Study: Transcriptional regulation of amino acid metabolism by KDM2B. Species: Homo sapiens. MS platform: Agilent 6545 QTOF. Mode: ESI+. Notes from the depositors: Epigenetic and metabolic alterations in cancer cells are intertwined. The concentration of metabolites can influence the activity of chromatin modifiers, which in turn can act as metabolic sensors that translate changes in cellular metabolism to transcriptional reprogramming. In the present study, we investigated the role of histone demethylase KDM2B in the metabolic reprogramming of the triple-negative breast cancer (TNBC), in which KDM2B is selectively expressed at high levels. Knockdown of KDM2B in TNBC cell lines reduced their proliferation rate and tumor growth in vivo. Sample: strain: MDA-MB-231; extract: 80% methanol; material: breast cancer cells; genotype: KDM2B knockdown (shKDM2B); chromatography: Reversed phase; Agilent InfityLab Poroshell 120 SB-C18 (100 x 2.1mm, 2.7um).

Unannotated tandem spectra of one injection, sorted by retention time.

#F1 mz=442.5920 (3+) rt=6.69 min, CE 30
top:
442.5970
high:
175.1181 598.3364 598.8369
mid:
157.1338 562.8139 576.3338 576.8353 585.8340 599.3384

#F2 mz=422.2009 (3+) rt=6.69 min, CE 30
top:
120.0810
high:
97.0291 166.0871
mid:
109.6035 149.0232 318.0006 644.0837 743.5505 907.4962 935.9435

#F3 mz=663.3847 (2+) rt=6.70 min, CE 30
top:
175.1182 654.3799 654.8716
high:
633.3694 645.8746 646.3710 655.3810
mid:
642.3671 663.3941 1151.6450

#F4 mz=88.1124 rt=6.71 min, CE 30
top:
70.0657
mid:
72.9987
low:
56.0503 68.0504 69.0707 72.0452

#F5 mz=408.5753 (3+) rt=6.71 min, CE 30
top:
408.5733
high:
86.0970 97.7282 127.0867 155.0821 184.0746 291.1803 297.2588 526.8101 527.3151

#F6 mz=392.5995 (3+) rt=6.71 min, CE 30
top:
86.0970 129.1019 227.1019
high:
84.0812 199.1097 218.1506 277.1164 540.3456 555.3020
mid:
149.0232

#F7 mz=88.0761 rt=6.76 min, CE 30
top:
88.0762
high:
70.0662
low:
56.0501 69.0709 72.0452 72.9987

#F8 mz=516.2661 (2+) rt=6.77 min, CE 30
top:
169.1327 835.4090
high:
836.4204 934.4865
mid:
72.0811 197.1279 216.0993 704.3824 707.3528 817.4653

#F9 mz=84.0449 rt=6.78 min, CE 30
top:
84.0454
mid:
56.0503
low:
55.0552 71.9525

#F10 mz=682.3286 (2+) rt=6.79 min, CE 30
top:
129.1024
high:
1009.4319
mid:
242.1512 337.2254 355.2365 835.3638 922.3912 1010.4360 1122.5238 1123.5209

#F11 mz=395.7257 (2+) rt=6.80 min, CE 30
top:
72.0817
high:
129.1023
mid:
70.0657 86.0969 143.0813 185.1643 186.1234 275.1535 283.1761 549.3069

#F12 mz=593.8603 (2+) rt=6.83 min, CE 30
top:
136.0622 185.1642 213.1586 676.3701 875.4977
high:
86.0969 129.1024 804.4626 974.5640 975.5644

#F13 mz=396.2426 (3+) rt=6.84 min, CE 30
top:
86.0969 129.1023 185.1638
high:
143.0817 283.1775 549.3086 676.3680 875.5038
mid:
84.0812 275.1535

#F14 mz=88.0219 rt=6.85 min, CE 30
top:
70.0662
mid:
69.0707 72.9988
low:
56.0502 68.0504

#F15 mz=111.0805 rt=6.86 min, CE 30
top:
111.0810
high:
55.0552 70.0634
mid:
62.9263 83.0496 91.0551 93.0707

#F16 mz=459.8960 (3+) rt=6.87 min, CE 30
top:
120.0812
high:
166.0870
mid:
117.0185 121.0846 235.0770 362.6926 491.7369 527.2691 535.7881 742.3788

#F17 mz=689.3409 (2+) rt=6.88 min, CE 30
top:
120.0812 263.1016 280.1290 427.2110 500.2435 535.7763 536.2825 742.3788 999.4855 1070.5554

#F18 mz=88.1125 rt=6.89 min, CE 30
top:
70.0662
mid:
72.9988
low:
56.0503 69.0707 72.0452

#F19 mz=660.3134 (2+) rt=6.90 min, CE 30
top:
277.1032 944.4603
high:
144.0656 162.0763 199.0716 259.0919 686.3699 916.4554 945.4628 1015.5369

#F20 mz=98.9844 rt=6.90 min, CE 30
top:
98.9845
low:
55.0551 56.0502 57.0345 58.0659 70.0657 71.0499 76.9372 81.0707 83.0130

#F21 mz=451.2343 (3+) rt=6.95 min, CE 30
top:
136.0759
mid:
119.0495 120.0812 233.1304 265.1208 521.2805 530.2943 530.8030 594.8124 595.3204

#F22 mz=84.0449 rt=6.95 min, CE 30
top:
84.0454
mid:
56.0503
low:
55.0552 71.9525

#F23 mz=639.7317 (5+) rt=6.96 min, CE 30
top:
618.3392 731.4285
high:
235.1185 400.1436 600.3248 601.3305 619.3410 703.4294 717.8344 942.4677

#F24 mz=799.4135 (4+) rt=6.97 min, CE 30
top:
731.4277
high:
400.1426 618.3383 703.4298 732.4215 942.4612
mid:
235.1178 599.2740 669.3604 965.5342

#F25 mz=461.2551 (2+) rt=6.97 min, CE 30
top:
86.0970
high:
129.1024 136.0760 249.1582 315.1320
mid:
84.0812 218.1506 242.1874 244.0934 478.1957

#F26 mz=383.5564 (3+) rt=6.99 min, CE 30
top:
86.0970
high:
129.1022 354.1847 570.3079 707.3578
mid:
110.0718 199.1808 216.1351 231.1242 708.3767

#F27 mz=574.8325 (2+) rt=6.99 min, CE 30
top:
86.0969 129.1023 707.3563 922.4926
high:
110.0718 199.1808 216.1353 354.1840 570.3082 923.5015

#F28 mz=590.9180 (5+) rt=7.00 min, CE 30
top:
618.3401 731.4318
high:
235.1179 235.7655 240.2332 316.6174 483.2639 600.3249 689.8588

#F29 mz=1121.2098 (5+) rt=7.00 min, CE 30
top:
1064.2047 1064.4022 1064.5999 1329.7378
high:
477.2349 1064.0072 1064.9954 1325.7456 1330.2438 1358.7643

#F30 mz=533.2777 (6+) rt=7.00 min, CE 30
top:
228.1835 400.1446 403.2524 618.3400 641.0555 1523.4813 2905.9946
high:
225.4137 231.1245 420.2782

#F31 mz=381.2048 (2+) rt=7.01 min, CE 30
top:
90.0555 129.1023 175.0718
high:
69.5242 72.0818 84.0812 88.0401 130.0508
mid:
102.0552 203.0654

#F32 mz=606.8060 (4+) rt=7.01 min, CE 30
top:
560.9167
high:
217.0818 294.1816 464.8922 666.3494 746.3466 771.8923 974.4614 2308.2090 2334.1951

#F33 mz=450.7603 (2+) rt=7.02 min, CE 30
top:
72.0817 86.0969
high:
129.1022 275.1703
mid:
169.0974 187.1078 200.1388 215.1025 460.2502 573.3325

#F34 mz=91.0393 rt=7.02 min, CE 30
top:
72.0817
mid:
59.0309 70.0657 73.0461 77.0409
low:
63.9902

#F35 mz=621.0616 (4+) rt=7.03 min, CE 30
top:
187.1079 204.1344 266.1596 267.1094 336.1290 351.2006 414.1838 488.2699 632.9890 917.9042

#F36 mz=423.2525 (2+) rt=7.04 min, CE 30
top:
70.0661 418.2186
high:
84.0811 129.1022 130.0859 147.1123 218.1509 244.1440 300.6864 699.3978

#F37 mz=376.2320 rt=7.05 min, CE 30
top:
66.8795 67.2666 72.8812 74.3828 88.8973 304.4294 317.2973

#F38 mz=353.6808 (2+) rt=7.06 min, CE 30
top:
170.0608 245.1127
high:
70.0662 129.1023 159.0908
mid:
130.0650 132.0816 171.0644 246.1168 276.1737

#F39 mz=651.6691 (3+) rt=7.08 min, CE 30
top:
136.0763
high:
207.1127 226.1184 227.1020 244.1294
mid:
157.9796 159.0320 161.8693

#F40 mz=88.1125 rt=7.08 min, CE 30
top:
70.0662
mid:
72.9987
low:
56.0502 68.0504 71.0692 72.0452

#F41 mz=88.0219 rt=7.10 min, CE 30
top:
70.0662
mid:
69.0707 72.9987
low:
56.0503 60.0451 68.0504

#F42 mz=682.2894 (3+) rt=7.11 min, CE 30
top:
169.1334 821.8705
high:
197.1279 477.2350 708.3351 822.3616 822.8786 871.4020 981.4504 1283.5610

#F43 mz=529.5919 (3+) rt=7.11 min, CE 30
top:
120.0806
mid:
129.1028 207.1127 416.1093 602.8160 688.2978 711.8527 720.3585 835.3546 1441.5018

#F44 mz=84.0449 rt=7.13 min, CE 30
top:
84.0454
mid:
56.0503
low:
55.0552 56.9655 71.9525

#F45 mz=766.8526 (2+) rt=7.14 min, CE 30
top:
133.0603 716.3466 944.4567
high:
232.1307 717.3505 829.4178 1116.5171 1173.5348 1273.5699 1301.5698

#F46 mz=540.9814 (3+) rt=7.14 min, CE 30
top:
129.1030
mid:
173.0919 185.1643 186.1239 189.1219 658.3788 821.4031 902.4868 920.4947 1106.5891

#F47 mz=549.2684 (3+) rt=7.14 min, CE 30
top:
136.0769 783.4116
high:
129.1024 361.6597 425.2662 625.3414 646.3531 696.3837 750.3074 784.4092

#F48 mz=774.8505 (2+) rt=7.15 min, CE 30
top:
133.0609 732.3334
high:
186.0878 480.7248 617.3061 733.3494 845.4210 896.4486 960.4486 1132.4869

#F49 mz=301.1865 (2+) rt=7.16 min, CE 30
top:
86.0969 197.1276 359.2386
high:
129.0660 246.1567 288.2011
mid:
84.0453 157.1335 185.1281 189.1240

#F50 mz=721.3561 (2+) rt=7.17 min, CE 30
top:
554.2636 562.7766
high:
136.0757 177.0861 518.2691 554.7693 563.2836 619.3237 761.3888
mid:
610.8148

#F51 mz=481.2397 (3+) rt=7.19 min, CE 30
top:
136.0760 177.0859 554.2609
high:
518.2684 535.3062 545.2511 554.7687 562.7735
mid:
563.2803 918.3530

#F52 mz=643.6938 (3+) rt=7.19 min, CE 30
top:
186.1239 225.0992
high:
290.1603 556.2961 562.3052 1049.5089 1050.5416 1162.6062
mid:
197.1017 1294.7114

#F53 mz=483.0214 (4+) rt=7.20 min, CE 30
top:
186.1239 225.1004
high:
216.1355 555.7739 563.2803 572.7946 581.8060 893.9083 1049.5089 1162.6062

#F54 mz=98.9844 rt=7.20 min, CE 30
top:
98.9845
low:
57.9361 62.0308 70.0662 71.0499 81.0707 82.0297 83.0862

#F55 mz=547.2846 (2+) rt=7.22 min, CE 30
top:
84.0813
high:
129.1023 894.4254 965.4748
mid:
547.2855 650.3620 779.3950 780.4032 895.4313 966.4617

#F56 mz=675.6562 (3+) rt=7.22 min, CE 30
top:
235.0839 252.1096
high:
242.1516 243.1340 327.1316 466.2070
mid:
224.1130 323.1448 359.1548 574.2667

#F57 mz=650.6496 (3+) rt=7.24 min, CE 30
top:
136.0751 182.0805 293.1131 529.2372
high:
165.0551 247.1084
mid:
159.0909 530.2442 600.3528 841.4329

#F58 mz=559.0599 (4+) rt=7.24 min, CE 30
top:
621.3552 621.6898 795.4638 795.9534
high:
231.0978 659.3893 695.8958 696.3836 759.9309 796.4648

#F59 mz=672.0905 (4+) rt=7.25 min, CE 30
top:
187.1443 261.1454 651.0226 772.4009
high:
651.3535 713.3862 748.3812 767.0740 809.0624 809.4118

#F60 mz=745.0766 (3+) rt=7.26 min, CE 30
top:
739.4131 795.4637 931.5264 932.0396
high:
231.0983 259.0925 696.3836 795.9484 988.0757 988.5745

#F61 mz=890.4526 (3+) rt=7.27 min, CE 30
top:
804.0838 804.4043
high:
261.1452 707.7096 708.0405 766.7315 767.0691 794.4008 803.7476 1061.0795

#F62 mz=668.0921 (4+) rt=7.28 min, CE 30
top:
187.1443 261.1450 646.0219 708.0444 767.0696 803.7413 804.0814 804.4146
high:
761.0646 761.4033

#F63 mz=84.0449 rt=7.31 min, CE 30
top:
84.0454
mid:
56.0503
low:
55.0552 56.9655

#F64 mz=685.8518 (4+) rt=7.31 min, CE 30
top:
261.1454 314.1736 791.0984 827.7584
high:
693.0491 693.3780 731.7321 785.0762 827.4197 880.4747

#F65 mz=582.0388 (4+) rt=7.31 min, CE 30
top:
449.9014 653.3764 752.4562 780.4444
high:
222.6974 553.2844 681.3628 772.1974 968.0308 1529.9315

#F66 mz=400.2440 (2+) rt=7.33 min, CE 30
top:
120.0813
high:
72.0818 86.0971 233.1642 237.1340
mid:
129.1024 312.1663 365.2282 464.2940 539.3225

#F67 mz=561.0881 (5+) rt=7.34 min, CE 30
top:
676.8142 677.3155
high:
226.1183 327.4741 677.8174 734.0466 740.8654 1199.7157 1235.2476 1430.9702

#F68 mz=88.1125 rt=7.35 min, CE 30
top:
70.0662
mid:
72.9987
low:
56.0504 60.0818 68.0504 69.0707 71.0692 72.0453

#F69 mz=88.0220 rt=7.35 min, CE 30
top:
70.0662
mid:
69.0707 72.9988
low:
56.0506 68.0504

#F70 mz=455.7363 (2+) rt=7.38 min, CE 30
top:
84.0813 129.1024
high:
226.1540
mid:
70.0657 101.1075 120.0810 166.0871 294.1817 391.2318 520.2323

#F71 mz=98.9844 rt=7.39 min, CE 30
top:
98.9845
low:
55.0551 58.0659 70.0657 71.0499 81.0707 82.0297 83.0862

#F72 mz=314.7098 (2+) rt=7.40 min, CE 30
top:
86.0969
high:
402.2479 515.3282
mid:
69.0707 199.1805 289.1635 403.2435 516.3389
low:
70.5431 87.1005

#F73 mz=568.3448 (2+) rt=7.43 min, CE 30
top:
86.0970
mid:
97.7355 129.1024 199.1808 219.1348 445.2836 445.7847 691.3911 804.4769 917.5616

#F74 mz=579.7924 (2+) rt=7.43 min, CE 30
top:
120.0811 233.1641
high:
86.0970 129.1023 237.1343 898.4168
mid:
134.0455 245.0762 464.2939 671.2559

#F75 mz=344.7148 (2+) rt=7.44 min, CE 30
top:
72.0817
high:
89.0604 129.1023 133.0861 201.1223
mid:
84.0813 229.1181 230.1506 260.1954 361.2426

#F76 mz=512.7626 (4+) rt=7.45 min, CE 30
top:
425.2661 518.2679 562.7734 625.3405 783.4044
high:
156.0760 554.2733 554.7687 563.2803 646.3687

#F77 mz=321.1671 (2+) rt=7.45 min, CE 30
top:
120.0813
mid:
84.0814 121.0846 129.1019 166.0871 185.0807 231.2446 240.1344 329.1783 494.2598

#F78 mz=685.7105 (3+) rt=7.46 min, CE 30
top:
912.0007 912.4974
high:
797.4731 797.9573 912.9926
mid:
455.1880 570.8492 571.3411 854.9746 913.4890

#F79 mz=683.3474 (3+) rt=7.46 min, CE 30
top:
783.4089
high:
518.2764 554.2684 554.7662 562.7714 646.3515 784.4098 896.4941
mid:
425.2661 696.3836

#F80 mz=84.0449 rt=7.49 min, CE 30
top:
84.0454
mid:
56.0503
low:
55.0551 71.9525

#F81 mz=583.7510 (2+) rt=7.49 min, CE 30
top:
86.0969 136.0755
high:
165.0546 182.0814 187.0716
mid:
186.0878 229.1181 262.0725 288.0854 296.1246

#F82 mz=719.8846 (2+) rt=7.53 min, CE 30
top:
185.1641 288.1178 798.4150 1123.6689
high:
213.0882 1124.6674 1226.6270
mid:
216.0993 799.4251 897.4678

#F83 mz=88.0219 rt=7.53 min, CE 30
top:
70.0662
mid:
69.0707 72.9988
low:
56.0503 68.0504

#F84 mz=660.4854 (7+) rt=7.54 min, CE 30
top:
658.8408
high:
585.2550 875.4413
mid:
635.5341 716.3046 754.7320 773.6443 944.5016 2199.7505 3787.0349

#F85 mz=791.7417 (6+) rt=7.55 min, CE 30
top:
722.8731 723.3718
high:
714.3586 773.9054 774.1472 789.3645 827.9331 828.4308 901.4582 916.3706

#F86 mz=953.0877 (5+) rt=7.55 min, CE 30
top:
1444.7231 1445.7129
high:
1036.8572 1042.5072 1098.5673 1106.8958 1107.2565 1170.6138 1298.6542 1369.7014

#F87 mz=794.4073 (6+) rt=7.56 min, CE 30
top:
722.8722 723.3723
high:
403.2293 685.8549 789.3895 828.4362 913.1484 913.4576 1003.5131 1444.7249

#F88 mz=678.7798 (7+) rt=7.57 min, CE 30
top:
585.2479 722.8744 723.3712
high:
403.2278 656.3653 685.3565 714.3593 716.2986 723.8670 916.3648

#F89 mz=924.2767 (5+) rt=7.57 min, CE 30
top:
1316.6802 1317.6786
high:
977.5338 1318.6826
mid:
658.8430 773.9017 826.4351 907.4697 1062.5601 1170.6227

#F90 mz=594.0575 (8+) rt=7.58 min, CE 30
top:
585.2538
high:
386.2018 442.2350 543.2759 643.3089 714.3629 716.2863 722.8770 723.3695 785.4100

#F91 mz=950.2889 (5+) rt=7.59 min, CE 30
top:
1444.7250 1445.7159
high:
722.8730 826.4272 950.2808 977.5203 1094.5712 1101.5753 1170.6151 1465.7817

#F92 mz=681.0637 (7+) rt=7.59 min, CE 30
top:
722.8726 723.3749
high:
585.2460 685.3611 714.3594 714.8521 723.8735
mid:
642.3351 649.8425 656.3644

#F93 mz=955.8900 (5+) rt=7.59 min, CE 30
top:
1444.7224 1445.7152
high:
355.1595 357.1744 403.2308 585.2521 1170.5886 1298.6459 1369.7081 1446.7435

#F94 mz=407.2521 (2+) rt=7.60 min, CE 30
top:
120.0812
high:
72.0818 86.0970 233.1644 237.1346
mid:
121.0846 129.1024 209.1403 326.1801 553.3463

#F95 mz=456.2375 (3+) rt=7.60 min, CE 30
top:
120.0811
mid:
121.0846 129.1023 166.0871 191.1183 244.1294
low:
219.1133 295.0930 414.2318 561.3076

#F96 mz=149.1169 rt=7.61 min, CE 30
top:
84.9605 105.9347
high:
55.9354 90.9489 111.0244 123.9461
mid:
127.8634

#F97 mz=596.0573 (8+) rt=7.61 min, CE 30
top:
656.3644 722.8771 993.0431
high:
360.1250 403.2293 569.2614

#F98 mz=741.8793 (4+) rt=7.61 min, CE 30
top:
226.1183 244.1294 886.3736
high:
213.0879 240.1343 569.2614 773.3179 887.3789 983.5547 984.0522

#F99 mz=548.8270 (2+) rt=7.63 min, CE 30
top:
754.4635
high:
86.0971 212.1027 343.2000 377.7345 755.4408
mid:
213.0880 483.7783 639.4271 966.5472

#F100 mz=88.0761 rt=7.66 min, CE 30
top:
88.0762
mid:
70.0662
low:
56.0506 69.0707 72.9988

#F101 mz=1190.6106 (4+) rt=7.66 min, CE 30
top:
1458.7307 1459.7366
high:
1101.5768 1360.7114 1369.7021 1463.4449 1463.7637 1464.0824 1465.7805 1466.2672

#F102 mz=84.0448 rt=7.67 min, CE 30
top:
84.0454
mid:
56.0503
low:
55.0552 56.9655 71.9525

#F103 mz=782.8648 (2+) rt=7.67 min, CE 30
top:
585.2935 813.4193 985.4568 1170.5364 1241.6035
high:
136.0767 262.0726 279.0998 698.3879 1171.5272

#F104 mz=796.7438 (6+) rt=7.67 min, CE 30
top:
729.8735 730.3798
high:
656.3613 685.3580 730.8819 777.9086 786.4085 803.4160 834.9408 1458.7386

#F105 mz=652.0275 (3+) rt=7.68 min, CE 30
top:
684.9002
high:
685.4086
mid:
570.8469 571.3541 571.8207 628.3624 685.9007 797.4678 797.9593 912.4948

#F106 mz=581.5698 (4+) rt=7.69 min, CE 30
top:
731.4077 759.4150
high:
199.1088 366.2165 470.2525 479.2586 574.3188 609.8250 610.3252 1006.5959

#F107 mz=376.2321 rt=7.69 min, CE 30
top:
51.9462 63.9567 86.0970 97.0654 202.8597

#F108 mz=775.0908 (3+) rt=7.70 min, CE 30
top:
759.4118
high:
230.1504 609.8054 731.4101 806.4714 1006.5534 1007.5961 1218.6177
mid:
574.3188 760.4278

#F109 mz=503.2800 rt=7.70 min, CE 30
top:
160.0601
mid:
89.0604
low:
70.0662 86.0977 114.0553 133.0865 142.0500 161.0637 454.0573 468.2377

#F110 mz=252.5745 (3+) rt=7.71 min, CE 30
top:
58.0659
high:
98.9846 140.1439
mid:
57.0709 141.1470 197.1174 308.7932 309.2930 365.3135 477.4428

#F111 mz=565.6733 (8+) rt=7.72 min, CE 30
top:
569.2590 679.8601 689.3570 903.4886 1032.5275
high:
560.3121 671.3486 680.3670 1033.5330 1358.7051

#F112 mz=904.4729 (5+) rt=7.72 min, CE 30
top:
1032.5265 1041.5562 1041.8113 1042.0664 1358.7162 1359.7136
high:
679.8594 689.3569 1042.2898 1174.3105

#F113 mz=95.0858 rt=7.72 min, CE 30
top:
67.0553 95.0863
mid:
52.9863 60.9552 63.0767 68.0504

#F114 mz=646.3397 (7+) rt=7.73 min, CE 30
top:
569.2595 679.8622 680.3668 689.3575 886.3688 903.4871 1032.5264
high:
560.3103 802.4443 1358.7180

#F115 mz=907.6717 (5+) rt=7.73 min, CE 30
top:
1032.5273 1045.5529 1045.8094 1358.7162 1359.7136
high:
679.8618 689.3588 903.4984 904.4950 1046.0660

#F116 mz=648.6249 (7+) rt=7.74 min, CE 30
top:
679.8596 680.3666 689.3572 903.4932 1032.5245
high:
560.3223 569.2570 1033.5349 1358.7163 1359.7146

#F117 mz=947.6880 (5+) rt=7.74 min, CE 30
top:
1095.5667 1095.8075 1096.0828
high:
787.8964 788.3999 905.4439 1095.3259 1096.3237 1574.8236 1575.8307

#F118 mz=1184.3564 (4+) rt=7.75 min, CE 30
top:
1460.7388 1461.1095 1574.8210 1575.8289
high:
1461.4274 1461.7452 1576.8348
mid:
1454.7736 1455.0894 1460.1035
